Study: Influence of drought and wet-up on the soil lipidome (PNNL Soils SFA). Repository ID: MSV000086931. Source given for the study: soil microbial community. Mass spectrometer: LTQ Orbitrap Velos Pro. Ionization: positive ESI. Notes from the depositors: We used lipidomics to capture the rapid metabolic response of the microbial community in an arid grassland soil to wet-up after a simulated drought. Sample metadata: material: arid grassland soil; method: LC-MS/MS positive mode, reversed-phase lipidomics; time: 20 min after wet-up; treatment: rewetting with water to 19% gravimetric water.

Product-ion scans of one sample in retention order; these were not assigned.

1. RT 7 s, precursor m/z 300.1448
mz,intensity
185.083,5
240.189,20
241.088,13
244.205,8
247.065,5
254.291,11
255.077,6
258.173,15
259.050,14
259.821,7
264.314,7
272.156,5
282.166,100
283.289,72

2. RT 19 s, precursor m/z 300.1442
mz,intensity
165.175,9
177.012,11
201.149,20
219.193,9
240.058,14
241.078,9
242.069,11
243.168,18
254.224,10
255.285,31
265.213,22
268.189,8
282.282,100
283.236,67

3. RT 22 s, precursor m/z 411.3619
mz,intensity
121.152,8
255.220,6
269.262,7
271.313,6
275.227,12
299.304,5
313.276,12
323.236,5
327.344,9
351.083,10
369.072,6
375.302,5
393.382,100
394.276,22

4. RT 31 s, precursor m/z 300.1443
mz,intensity
96.096,4
185.085,11
193.163,10
204.185,4
237.197,4
240.011,7
240.960,32
246.184,5
254.087,10
259.067,13
272.214,8
280.150,5
282.236,71
283.104,100

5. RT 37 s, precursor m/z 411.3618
mz,intensity
163.063,8
271.146,7
275.257,15
285.228,5
309.255,6
313.247,6
327.253,7
341.259,7
351.090,6
366.815,7
375.278,7
383.419,6
393.260,100
394.263,14

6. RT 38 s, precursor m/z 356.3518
mz,intensity
296.031,16
297.807,21
310.371,11
312.077,10
312.940,27
321.380,15
324.224,11
329.137,10
331.075,14
338.333,100
339.208,51
341.289,16
347.293,25
356.347,63

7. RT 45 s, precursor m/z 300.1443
mz,intensity
177.142,12
197.182,8
215.972,8
240.080,13
241.102,18
242.149,18
255.111,10
258.129,11
258.905,17
264.207,10
271.272,7
272.010,10
282.181,100
283.148,92

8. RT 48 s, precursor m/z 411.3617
mz,intensity
121.053,5
163.153,7
177.090,6
191.181,6
275.278,21
299.272,6
313.257,9
327.285,13
351.169,10
353.238,7
367.099,6
383.308,8
393.308,100
394.365,21

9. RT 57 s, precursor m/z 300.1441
mz,intensity
168.099,8
240.225,10
240.920,14
241.972,17
255.126,23
256.134,10
258.137,10
258.963,36
262.234,8
264.133,18
268.333,9
280.103,9
282.084,100
283.138,68

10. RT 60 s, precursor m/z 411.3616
mz,intensity
163.084,7
191.118,7
271.157,6
275.237,16
299.206,7
313.228,8
315.290,7
327.223,9
351.275,8
353.173,6
375.248,8
383.379,6
393.281,100
394.257,18

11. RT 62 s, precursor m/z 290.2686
mz,intensity
122.095,31
200.018,18
202.135,46
227.010,10
230.883,19
233.197,13
242.286,69
247.168,28
249.044,20
254.043,9
255.088,9
268.167,8
272.235,90
273.167,100

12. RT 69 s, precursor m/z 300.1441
mz,intensity
154.015,4
204.110,6
221.095,7
223.123,5
240.260,11
241.110,11
254.169,10
258.970,8
264.136,7
265.019,8
272.269,5
282.213,100
283.219,34
286.181,9

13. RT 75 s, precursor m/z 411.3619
mz,intensity
163.127,7
271.203,11
275.218,12
287.241,8
289.359,8
295.279,9
299.294,7
309.191,6
327.254,11
351.362,12
367.312,6
375.420,7
393.321,100
394.333,19

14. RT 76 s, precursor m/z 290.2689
mz,intensity
202.025,21
217.018,12
228.099,24
230.076,25
230.842,16
231.988,13
233.010,13
242.222,28
244.973,11
248.040,14
262.165,12
263.926,18
272.305,81
273.210,100

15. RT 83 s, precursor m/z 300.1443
mz,intensity
200.935,8
225.133,8
228.261,9
240.132,25
241.088,36
242.067,9
255.168,19
259.065,10
264.130,9
265.048,9
272.281,13
281.230,8
282.222,100
283.196,93

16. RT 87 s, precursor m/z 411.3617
mz,intensity
109.113,6
121.054,6
191.138,6
271.241,8
275.335,18
285.231,8
309.163,7
327.268,9
341.256,7
351.095,13
353.270,7
369.256,7
393.303,100
394.353,20

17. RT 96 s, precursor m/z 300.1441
mz,intensity
155.188,8
197.116,6
201.086,5
221.213,6
237.046,7
239.038,11
241.036,26
255.228,27
258.073,15
258.971,18
265.227,9
280.136,5
282.176,40
283.175,100

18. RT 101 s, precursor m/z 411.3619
mz,intensity
121.114,5
135.078,5
269.213,7
275.303,8
285.291,5
299.272,5
309.289,6
313.248,7
327.240,9
351.281,10
369.162,6
375.366,7
393.339,100
394.246,11

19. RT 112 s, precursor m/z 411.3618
mz,intensity
121.016,12
163.180,9
191.130,8
253.216,6
275.189,13
295.191,6
299.145,8
313.165,8
327.293,7
353.348,6
369.382,6
383.326,10
393.273,100
394.220,17

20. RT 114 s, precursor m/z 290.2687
mz,intensity
110.145,11
202.055,27
216.153,8
231.014,14
232.107,14
234.117,11
243.225,8
244.131,25
246.174,9
249.961,21
255.145,13
258.047,10
272.166,100
273.156,86

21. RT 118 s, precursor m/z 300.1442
mz,intensity
205.984,11
224.285,14
237.256,11
240.170,37
241.023,19
242.071,18
243.280,10
255.165,30
258.020,36
258.936,18
265.139,38
272.231,13
282.259,100
283.189,99

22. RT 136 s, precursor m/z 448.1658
mz,intensity
117.964,31
123.079,29
251.232,32
254.798,29
361.096,33
367.024,29
412.172,36
413.241,44
414.231,46
420.110,91
429.159,38
430.202,92
430.234,100
431.255,79

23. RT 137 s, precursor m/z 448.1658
mz,intensity
163.034,5
269.038,31
325.102,14
367.222,7
385.205,15
402.259,6
403.209,19
404.208,8
412.228,9
413.213,12
416.245,12
429.315,23
430.252,100
431.185,34

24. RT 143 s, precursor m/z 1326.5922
mz,intensity
345.229,57
431.148,85
499.193,37
517.229,100
585.209,47
603.304,76
689.365,95
757.386,33
775.400,83
861.535,56
947.465,71
1033.641,37
1119.562,37
1291.776,66

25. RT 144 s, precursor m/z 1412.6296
mz,intensity
345.079,57
431.144,84
517.288,83
585.052,49
603.310,94
671.419,56
689.361,100
775.343,88
861.354,82
947.394,58
1119.597,44
1205.635,43
1291.592,51
1377.788,47

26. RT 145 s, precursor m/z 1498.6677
mz,intensity
345.212,48
413.104,63
431.147,66
499.233,55
517.226,100
603.357,92
671.191,53
689.338,92
757.240,45
775.236,94
861.449,49
947.543,43
1119.599,50
1463.642,58

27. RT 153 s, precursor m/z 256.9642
mz,intensity
122.988,4
133.028,5
139.057,5
154.990,7
181.029,100
182.074,12
194.962,16
195.946,10
198.921,8
219.263,46
225.034,49
226.029,5
239.157,46
240.142,9

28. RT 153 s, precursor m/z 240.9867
mz,intensity
98.999,20
141.004,14
165.107,16
167.134,79
180.999,88
193.120,28
194.117,26
198.073,22
199.133,17
205.229,19
208.114,81
209.193,80
223.073,100
224.197,12

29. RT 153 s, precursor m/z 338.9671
mz,intensity
137.004,8
179.088,13
180.931,24
208.968,34
221.138,8
223.052,11
251.079,28
256.884,100
265.105,18
279.127,17
281.019,13
293.145,8
307.132,18
321.235,26

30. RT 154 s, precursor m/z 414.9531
mz,intensity
193.112,15
207.129,16
209.129,33
211.139,13
223.109,15
255.150,45
256.949,100
267.147,29
283.187,34
327.232,31
341.252,35
355.192,20
383.151,23
397.227,36

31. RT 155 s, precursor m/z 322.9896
mz,intensity
138.091,5
180.978,100
185.078,6
235.130,4
240.986,21
256.964,6
258.997,6
265.104,3
322.991,7

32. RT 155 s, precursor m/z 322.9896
mz,intensity
180.944,100
184.982,53
193.061,31
209.048,36
235.040,61
237.051,22
241.024,22
249.101,26
262.095,15
263.064,78
265.026,71
291.121,79
304.212,23
305.265,95

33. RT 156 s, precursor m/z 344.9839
mz,intensity
104.992,100
180.978,11
197.078,2
262.981,78

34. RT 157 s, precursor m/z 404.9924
mz,intensity
104.992,100
180.978,38
240.986,3
247.004,18
256.962,2
260.957,3
262.981,46
322.990,44

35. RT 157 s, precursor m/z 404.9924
mz,intensity
246.987,19
262.923,75
323.000,100
323.921,2
330.215,4
338.929,3
345.245,6
361.219,2
369.146,2
373.223,5
386.245,2
387.168,7

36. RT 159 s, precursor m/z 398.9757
mz,intensity
192.997,19
195.034,10
209.009,15
236.998,8
251.045,20
255.117,19
256.890,100
267.058,34
311.110,29
325.091,28
339.082,22
367.179,10
380.407,8
381.154,37

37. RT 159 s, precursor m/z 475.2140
mz,intensity
255.144,14
285.174,15
327.220,18
345.147,21
387.230,35
389.210,19
393.136,20
401.217,41
415.152,85
417.156,18
439.328,18
443.220,93
457.331,100
458.355,21

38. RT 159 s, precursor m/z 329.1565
mz,intensity
123.052,10
136.988,38
137.962,5
165.044,5
180.997,22
182.990,41
195.140,7
196.981,40
237.074,8
239.049,11
246.938,71
255.061,100
269.076,4
311.125,8

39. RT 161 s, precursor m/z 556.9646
mz,intensity
399.083,11
414.940,74
469.284,13
475.131,15
483.261,17
496.202,24
497.159,83
499.234,10
513.276,23
521.261,18
525.247,23
527.142,11
538.273,50
539.255,100

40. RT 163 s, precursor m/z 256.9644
mz,intensity
99.070,12
123.983,13
136.978,10
169.070,20
179.014,12
181.064,35
197.127,82
221.232,11
223.980,11
225.066,12
227.051,35
229.158,13
239.048,100
240.150,25

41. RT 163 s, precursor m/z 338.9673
mz,intensity
123.068,23
137.122,22
181.001,40
209.045,58
223.038,29
237.128,29
239.138,26
251.098,100
257.085,49
265.138,36
279.089,85
281.123,34
307.110,41
321.125,82

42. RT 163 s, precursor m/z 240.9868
mz,intensity
126.923,5
139.020,8
167.030,6
181.012,35
182.128,9
183.034,23
193.013,5
198.084,8
199.220,6
205.126,13
209.073,29
223.032,100
224.101,8
231.190,5

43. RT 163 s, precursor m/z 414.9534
mz,intensity
209.060,24
255.122,25
256.953,33
267.173,18
283.143,19
327.172,17
341.196,20
355.109,18
371.280,13
379.255,10
383.268,12
387.211,9
396.206,19
397.249,100

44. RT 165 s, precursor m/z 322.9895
mz,intensity
138.091,10
180.978,100
185.078,14
193.083,7
209.078,5
235.130,9
240.987,21
256.964,8
263.125,7
265.104,13
265.141,12
291.156,8
305.136,5
322.993,8

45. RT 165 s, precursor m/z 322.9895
mz,intensity
180.988,19
185.060,13
193.126,34
209.065,18
223.086,18
235.050,19
249.093,21
263.068,59
265.101,37
277.215,14
287.134,13
291.087,52
304.103,19
305.109,100

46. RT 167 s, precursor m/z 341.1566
mz,intensity
137.018,26
181.117,28
183.093,32
193.066,66
197.110,19
209.025,100
211.033,20
223.095,24
253.091,40
267.087,68
281.063,41
283.074,18
309.142,36
323.161,72

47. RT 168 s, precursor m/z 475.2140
mz,intensity
255.142,8
269.105,8
345.174,8
387.150,24
401.311,10
413.146,9
415.114,73
417.206,8
433.216,13
434.260,9
439.296,11
443.130,46
457.162,100
458.122,10

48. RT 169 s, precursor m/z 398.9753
mz,intensity
181.066,15
193.085,22
195.119,16
251.127,27
255.112,34
256.933,73
267.170,45
311.186,28
325.146,39
339.136,32
355.227,22
357.216,13
367.242,21
381.224,100

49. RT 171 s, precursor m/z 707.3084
mz,intensity
625.231,8
633.208,6
639.382,7
645.353,6
647.187,71
649.363,6
663.395,11
671.270,11
675.327,100
676.353,52
677.360,15
688.481,20
689.399,71
690.363,14

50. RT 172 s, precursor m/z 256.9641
mz,intensity
114.954,11
152.109,18
155.104,11
181.140,13
183.123,11
197.133,38
199.202,9
201.053,14
214.026,12
225.158,40
227.172,15
229.203,27
239.162,100
240.196,44

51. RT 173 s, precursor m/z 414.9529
mz,intensity
209.074,11
211.057,9
255.182,13
256.940,27
283.142,13
327.101,17
341.260,16
345.233,10
355.222,13
369.296,7
379.254,12
383.208,11
396.275,17
397.252,100

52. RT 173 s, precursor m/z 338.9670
mz,intensity
181.098,19
193.056,21
208.992,35
251.115,33
256.970,26
265.116,18
279.131,48
281.097,27
293.166,17
303.169,18
307.132,25
320.186,24
321.137,100
322.210,13

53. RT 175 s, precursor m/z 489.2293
mz,intensity
357.225,5
401.204,20
415.255,6
429.206,28
431.147,7
443.242,5
445.321,8
447.054,7
453.280,16
457.203,27
459.341,6
470.249,14
471.253,100
472.233,11

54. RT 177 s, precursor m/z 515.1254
mz,intensity
390.998,67
427.201,6
441.136,7
445.052,100
446.173,6
447.084,29
455.171,16
457.193,6
471.206,5
479.298,15
483.203,6
485.353,5
496.375,15
497.280,63

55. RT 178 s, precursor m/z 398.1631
mz,intensity
233.011,4
245.085,15
256.964,100
263.095,8
271.063,8
274.975,7
289.074,47
307.084,35
325.095,8
329.142,9
339.126,5
357.136,90
375.147,59
393.158,14

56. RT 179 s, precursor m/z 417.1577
mz,intensity
293.005,13
331.049,33
339.087,8
348.334,7
349.073,73
355.152,11
357.097,92
358.135,7
361.070,22
373.157,17
375.029,23
381.188,7
398.386,15
399.168,100

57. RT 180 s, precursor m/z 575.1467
mz,intensity
459.194,7
461.078,9
471.155,15
513.186,46
514.447,7
515.151,57
516.155,6
531.271,7
533.069,5
539.303,8
543.303,5
556.452,24
557.247,100
558.302,5

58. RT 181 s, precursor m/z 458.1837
mz,intensity
355.171,9
396.241,18
398.179,19
399.109,15
415.983,5
417.152,100
422.487,4
423.411,6
426.210,3
430.277,2
435.079,21
439.358,8
440.228,41
441.240,19

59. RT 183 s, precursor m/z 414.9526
mz,intensity
257.071,6
291.123,7
327.325,5
329.185,5
345.209,6
347.153,16
355.248,9
357.220,6
369.286,4
373.191,8
379.255,8
383.215,4
396.265,13
397.254,100

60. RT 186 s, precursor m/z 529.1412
mz,intensity
349.223,8
351.180,6
405.068,33
459.139,51
460.319,7
461.143,19
469.284,18
475.416,6
493.348,32
494.380,6
495.409,5
510.363,15
511.337,100
512.327,7

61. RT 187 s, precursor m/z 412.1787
mz,intensity
245.084,26
263.095,15
274.107,15
303.090,91
321.100,73
339.110,16
341.210,8
343.158,14
344.192,9
371.152,100
389.163,70
393.242,11
394.243,8
407.174,16

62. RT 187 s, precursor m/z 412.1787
mz,intensity
341.295,2
343.282,2
344.198,3
367.226,2
371.135,100
389.099,30
393.207,7
394.226,12
395.241,5

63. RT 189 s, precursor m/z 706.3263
mz,intensity
172.997,100
258.892,39
345.024,44
430.989,26
517.357,7
603.103,7
637.448,7
646.280,12
670.443,13
671.444,8
687.458,32
688.414,69
689.389,36
697.629,7

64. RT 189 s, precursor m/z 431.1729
mz,intensity
307.041,10
343.201,4
345.114,20
347.211,3
353.168,6
361.177,4
363.116,54
371.172,40
372.185,6
375.078,9
387.285,5
389.053,10
395.206,9
413.161,100

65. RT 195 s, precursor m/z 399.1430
mz,intensity
231.034,30
256.936,7
325.199,3
329.177,7
331.166,2
339.228,5
343.155,11
353.272,4
357.231,4
363.244,5
371.288,3
380.235,5
381.255,100
382.206,5

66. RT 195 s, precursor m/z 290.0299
mz,intensity
197.198,6
217.178,7
229.186,11
233.124,11
234.106,7
237.191,8
245.200,10
247.171,7
255.206,14
261.111,11
262.168,11
271.140,71
272.159,100
273.161,79

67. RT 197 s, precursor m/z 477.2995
mz,intensity
367.255,13
375.240,7
391.242,7
393.283,20
395.218,6
407.263,6
417.177,8
421.195,9
435.357,9
441.276,11
449.424,10
458.523,6
459.303,100
460.195,6

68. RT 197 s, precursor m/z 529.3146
mz,intensity
331.175,5
333.252,8
349.215,13
351.190,7
437.337,7
459.246,5
469.236,12
475.347,6
477.357,13
493.324,34
495.386,17
510.668,10
511.352,100
512.336,6

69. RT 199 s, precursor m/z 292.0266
mz,intensity
156.036,5
163.143,5
169.987,21
204.872,5
229.280,8
235.127,6
239.174,11
247.232,5
248.125,7
256.220,5
257.171,44
273.165,50
274.136,72
275.143,100

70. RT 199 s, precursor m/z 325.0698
mz,intensity
239.081,6
251.143,5
265.106,11
267.137,16
269.128,7
279.201,8
281.161,5
283.099,6
289.198,11
293.192,6
297.190,8
306.145,16
307.112,100
308.097,10

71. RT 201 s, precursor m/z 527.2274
mz,intensity
153.100,8
160.998,5
171.048,7
313.089,8
331.151,15
349.123,51
467.196,7
469.292,2
481.314,3
483.309,2
491.326,11
508.510,11
509.261,100
510.276,4

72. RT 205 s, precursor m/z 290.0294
mz,intensity
150.934,5
175.166,8
189.112,5
227.241,6
229.167,8
237.233,13
247.152,7
254.301,10
255.186,14
258.209,12
262.159,10
271.172,36
272.166,95
273.111,100

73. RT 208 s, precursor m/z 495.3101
mz,intensity
133.101,11
135.117,15
323.236,9
343.190,12
369.239,10
391.226,15
393.241,32
407.256,9
409.236,12
411.252,27
449.304,9
459.289,26
477.300,86
495.313,100

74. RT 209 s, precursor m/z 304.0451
mz,intensity
183.174,31
284.039,2
286.061,1
304.046,100

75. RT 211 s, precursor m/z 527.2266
mz,intensity
123.049,2
153.049,10
161.003,5
171.034,10
301.144,2
313.132,11
331.177,19
349.158,50
467.277,5
481.375,2
491.308,9
508.372,7
509.308,100
510.477,7

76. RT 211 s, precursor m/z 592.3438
mz,intensity
295.074,11
376.247,6
394.186,21
422.257,6
479.295,8
493.301,100
516.372,14
521.301,32
547.367,15
557.332,8
564.380,70
573.376,9
574.370,55
575.340,8

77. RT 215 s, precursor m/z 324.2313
mz,intensity
221.112,10
222.088,9
236.292,5
238.090,6
264.148,5
265.169,6
278.244,5
288.193,10
289.131,6
292.152,9
296.223,8
305.171,21
306.158,100
307.117,45

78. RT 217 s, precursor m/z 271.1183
mz,intensity
170.997,9
211.117,20
213.068,11
215.163,7
225.118,24
226.097,9
227.153,13
228.980,32
235.158,12
239.054,7
243.075,28
252.173,15
253.173,100
254.151,21

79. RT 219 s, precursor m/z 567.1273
mz,intensity
436.279,6
454.334,40
468.438,9
499.343,6
507.203,11
509.351,5
523.315,6
531.369,15
535.345,6
539.464,9
548.369,34
549.354,100
550.317,10
557.984,7

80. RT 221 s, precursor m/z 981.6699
mz,intensity
369.224,4
482.356,8
511.390,4
553.445,7
595.474,19
613.503,5
624.462,13
666.481,20
709.598,4
737.556,84
755.537,7
850.634,100
851.482,4
963.719,17

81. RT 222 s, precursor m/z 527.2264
mz,intensity
153.058,8
161.009,5
171.061,8
313.167,8
331.186,15
349.157,41
467.244,7
469.290,3
481.366,3
483.426,3
491.314,11
492.261,3
509.329,100
510.386,6

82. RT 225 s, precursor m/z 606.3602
mz,intensity
295.043,8
394.212,11
408.216,20
479.307,6
493.266,38
507.287,100
521.279,10
530.377,25
535.321,25
561.348,19
571.370,7
578.367,71
588.345,30
589.358,8

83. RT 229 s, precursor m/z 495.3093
mz,intensity
109.101,10
133.101,17
135.117,26
341.174,13
343.190,17
375.231,12
393.242,39
409.237,13
411.253,29
421.236,11
449.305,10
459.290,32
477.300,82
495.313,100

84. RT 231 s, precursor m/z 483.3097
mz,intensity
133.101,35
135.117,59
225.075,30
243.174,23
329.174,20
379.226,17
391.226,19
395.257,38
397.237,29
409.237,20
415.247,22
447.289,66
465.300,100
483.312,84

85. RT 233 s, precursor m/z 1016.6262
mz,intensity
592.504,4
600.398,4
643.415,27
661.397,100
662.027,4
679.549,2
851.747,6
972.817,3
980.601,3
984.725,3
998.631,44
999.433,4

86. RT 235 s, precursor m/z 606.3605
mz,intensity
295.188,15
394.208,19
408.305,14
479.316,7
493.249,54
507.282,100
521.337,14
530.396,13
535.276,29
561.378,21
571.387,6
578.383,88
588.369,37
589.355,9

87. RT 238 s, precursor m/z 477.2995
mz,intensity
351.252,4
357.194,7
375.192,6
381.239,3
391.234,5
393.250,17
409.310,4
417.291,5
421.267,5
431.308,4
435.283,7
441.250,15
449.330,8
459.248,100

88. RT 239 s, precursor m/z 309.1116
mz,intensity
195.082,3
207.064,3
221.144,2
239.043,5
249.150,2
251.164,6
253.162,4
263.185,5
273.188,11
277.137,4
281.234,5
290.162,9
291.157,100
292.116,12

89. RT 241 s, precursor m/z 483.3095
mz,intensity
133.101,25
135.117,62
225.076,26
243.174,19
275.127,14
329.174,19
391.226,18
395.258,35
397.236,25
409.236,20
415.246,21
447.289,65
465.300,100
483.313,89

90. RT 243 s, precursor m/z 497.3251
mz,intensity
133.101,27
135.117,54
147.080,32
239.091,41
243.174,20
289.143,22
343.190,20
395.257,43
405.242,22
411.252,30
429.263,20
461.305,57
479.316,100
497.330,79

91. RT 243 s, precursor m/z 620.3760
mz,intensity
295.080,7
309.111,13
408.222,33
422.217,11
425.387,7
436.269,7
507.305,100
521.315,98
535.301,25
544.373,47
549.266,19
575.396,23
592.394,97
602.383,35
